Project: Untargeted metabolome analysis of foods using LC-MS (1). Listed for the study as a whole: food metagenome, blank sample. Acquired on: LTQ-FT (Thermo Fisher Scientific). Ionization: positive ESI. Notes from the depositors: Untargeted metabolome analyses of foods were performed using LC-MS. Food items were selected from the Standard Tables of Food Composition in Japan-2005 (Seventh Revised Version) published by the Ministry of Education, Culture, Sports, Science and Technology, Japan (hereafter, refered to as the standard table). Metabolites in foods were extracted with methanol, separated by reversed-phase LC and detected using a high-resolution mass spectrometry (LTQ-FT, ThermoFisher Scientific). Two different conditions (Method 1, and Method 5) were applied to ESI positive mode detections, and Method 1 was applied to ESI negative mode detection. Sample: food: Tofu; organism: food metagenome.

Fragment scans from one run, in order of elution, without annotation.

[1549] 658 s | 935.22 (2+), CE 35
strong (>30%): 1861.9740 850.6013 766.7327 782.5658 1772.8451 1828.0004
medium (5-30%): 1865.9705 653.1910 798.5390 866.4998 1822.2440 714.8924 841.5089 698.5701 1846.7878 630.6804 907.5530 797.7067 713.9861 409.2549 1505.8962 708.6913 1764.6564 764.8797 887.1635 804.5374 573.0735 799.1542 402.6675 651.4310 1594.2269 578.7109 408.3289 1824.3358 1534.4049 1848.1105

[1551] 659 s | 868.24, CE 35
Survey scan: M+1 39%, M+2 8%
strong (>30%): 705.2901 706.3647

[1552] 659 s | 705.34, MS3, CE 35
strong (>30%): 543.2457 645.2757
medium (5-30%): 525.5866

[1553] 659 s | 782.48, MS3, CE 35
strong (>30%): 696.1182 630.8855 698.6138 562.1536
medium (5-30%): 562.7769 494.5110 614.1531 343.4103

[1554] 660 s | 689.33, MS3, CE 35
strong (>30%): 629.2942 527.2994 599.2947
medium (5-30%): 569.3262 671.2803 509.2984 365.2900 467.2888 347.2078
weak (<5%): 437.2448

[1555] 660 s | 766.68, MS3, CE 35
strong (>30%): 682.6635 630.5557 614.6398 478.7180
medium (5-30%): 698.4426 546.6801 462.5038 598.5062

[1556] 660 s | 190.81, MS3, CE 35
strong (>30%): 122.8927

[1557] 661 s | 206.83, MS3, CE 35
strong (>30%): 122.8369

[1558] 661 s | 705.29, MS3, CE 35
strong (>30%): 645.2470 646.4778 543.2819
medium (5-30%): 687.4775

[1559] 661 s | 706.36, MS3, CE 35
strong (>30%): 543.8804 646.8547 369.9905 217.6977 645.3604
medium (5-30%): 646.1844 659.8987 702.1551

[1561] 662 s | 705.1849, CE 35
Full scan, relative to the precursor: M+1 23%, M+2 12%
strong (>30%): 543.1910

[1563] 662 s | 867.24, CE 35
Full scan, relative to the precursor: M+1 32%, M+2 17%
strong (>30%): 705.2688

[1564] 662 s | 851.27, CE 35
strong (>30%): 689.3215

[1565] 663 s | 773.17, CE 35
strong (>30%): 727.3000
medium (5-30%): 689.1688 726.6146
weak (<5%): 688.3240 550.8022 604.7703 610.8355

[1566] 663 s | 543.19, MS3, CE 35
strong (>30%): 261.2404 483.1000

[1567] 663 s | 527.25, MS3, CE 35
strong (>30%): 365.1981 467.2166 437.3029
medium (5-30%): 509.2066 407.1662 347.1542 305.1034
weak (<5%): 275.1764

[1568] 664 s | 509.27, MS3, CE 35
strong (>30%): 347.2142
medium (5-30%): 407.1752 305.2358 437.2654 449.3088
weak (<5%): 259.1569 365.0967

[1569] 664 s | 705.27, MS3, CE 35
strong (>30%): 543.1634 410.0329
medium (5-30%): 270.3662

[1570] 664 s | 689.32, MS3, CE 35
strong (>30%): 629.4017 527.3117 599.3954
medium (5-30%): 569.2161 509.3165 671.4636 365.1833 467.1666
weak (<5%): 347.1775

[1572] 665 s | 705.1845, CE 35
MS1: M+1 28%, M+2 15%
strong (>30%): 543.2139

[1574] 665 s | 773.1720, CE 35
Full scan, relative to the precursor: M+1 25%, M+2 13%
strong (>30%): 688.6316 689.4045 611.2075 727.1635 701.2048
medium (5-30%): 623.3482

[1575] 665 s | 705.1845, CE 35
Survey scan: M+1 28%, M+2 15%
strong (>30%): 543.2178
medium (5-30%): 544.1895

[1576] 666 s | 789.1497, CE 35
strong (>30%): 743.1786
medium (5-30%): 705.2707

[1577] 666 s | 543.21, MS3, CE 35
strong (>30%): 381.5676 175.5225
medium (5-30%): 483.2703 272.0652 384.7943

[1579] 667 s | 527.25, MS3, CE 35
strong (>30%): 365.1545 467.2451 437.2640
medium (5-30%): 509.2826 407.2610 347.2231 305.2209

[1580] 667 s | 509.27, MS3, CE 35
strong (>30%): 347.1436 365.2397
medium (5-30%): 437.0508 407.2000
weak (<5%): 449.2852 259.2127

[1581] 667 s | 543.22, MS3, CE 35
strong (>30%): 483.1353 501.8445 381.2639

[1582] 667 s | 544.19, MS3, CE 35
strong (>30%): 455.0804

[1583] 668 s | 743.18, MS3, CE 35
strong (>30%): 328.8484 294.1829

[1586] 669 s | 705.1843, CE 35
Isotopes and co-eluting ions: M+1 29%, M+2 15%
strong (>30%): 543.2257

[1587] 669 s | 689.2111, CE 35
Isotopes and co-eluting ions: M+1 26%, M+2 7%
strong (>30%): 527.2330

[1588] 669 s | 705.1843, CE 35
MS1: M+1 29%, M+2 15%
strong (>30%): 543.1944
medium (5-30%): 544.2073

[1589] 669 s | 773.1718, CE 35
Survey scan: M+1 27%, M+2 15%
strong (>30%): 705.6887 652.9355 610.9995 491.5572
medium (5-30%): 563.2015 750.4896

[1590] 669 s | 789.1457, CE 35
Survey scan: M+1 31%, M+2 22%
strong (>30%): 650.7680 668.8342
medium (5-30%): 619.8614 544.2341 632.9550

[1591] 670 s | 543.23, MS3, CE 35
strong (>30%): 237.5274

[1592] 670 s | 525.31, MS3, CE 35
strong (>30%): 348.0029

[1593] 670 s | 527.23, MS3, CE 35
strong (>30%): 365.2858 467.2454 437.2987
medium (5-30%): 509.3351 407.3046 347.2365 305.1538

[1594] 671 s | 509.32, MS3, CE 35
strong (>30%): 347.0819 437.2375 449.4059
medium (5-30%): 365.2678 363.3077 407.1580 482.8516

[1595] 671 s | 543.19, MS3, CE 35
strong (>30%): 374.6559 202.7620 381.4780
medium (5-30%): 202.0384

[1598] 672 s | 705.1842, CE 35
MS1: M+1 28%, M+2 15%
strong (>30%): 543.2138
medium (5-30%): 544.1870
